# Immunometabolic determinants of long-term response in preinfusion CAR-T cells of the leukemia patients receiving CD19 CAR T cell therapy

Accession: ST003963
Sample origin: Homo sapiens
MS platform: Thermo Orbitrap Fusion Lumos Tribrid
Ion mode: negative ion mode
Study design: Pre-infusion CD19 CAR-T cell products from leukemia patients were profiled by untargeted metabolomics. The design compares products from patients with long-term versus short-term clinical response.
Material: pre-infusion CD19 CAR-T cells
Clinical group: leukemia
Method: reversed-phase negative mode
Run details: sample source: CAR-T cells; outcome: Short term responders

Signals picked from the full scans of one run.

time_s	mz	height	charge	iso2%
687	202.0518	2.3e5	-	-
687	698.9118	6.1e4	-	-
687	695.0162	5.0e4	-	-
687	440.9808	4.6e4	-	-
688	552.9934	5.6e4	-	-
688	783.0285	5.1e4	-	-
688	643.0038	4.7e4	-	-
688	134.9220	4.6e4	-	-
689	685.0127	4.4e4	-	-
690	761.0240	7.4e4	-	-
690	691.0216	6.2e4	-	-
690	356.9809	5.8e4	-	-
690	263.0141	5.5e4	-	-
690	661.0330	5.3e4	-	-
691	327.1808	5.9e4	-	-
691	128.0357	4.5e4	-	-
692	202.0546	2.1e5	-	-
692	202.1156	1.2e5	-	-
692	337.2059	8.1e4	-	-
692	663.0114	5.6e4	-	-
692	410.1628	5.3e4	-	-
692	599.0165	4.7e4	-	-
692	255.0267	4.6e4	-	-
692	769.0117	4.6e4	-	-
692	194.9068	1.6e5	-	-
693	101.9339	2.8e5	-	-
693	265.1482	6.0e4	-	-
693	327.0079	4.6e4	-	-
695	793.0309	6.8e4	-	-
696	687.0085	7.3e4	-	-
696	584.9997	7.3e4	-	-
696	749.0262	6.4e4	-	-
696	462.9851	4.9e4	-	-
697	665.0066	7.7e4	-	-
697	595.0234	5.0e4	-	-
697	510.9838	5.0e4	-	-
697	222.9842	5.0e4	-	-
697	219.0056	4.6e4	-	-
697	201.6811	1.6e5	-	-
698	627.0304	6.2e4	-	-
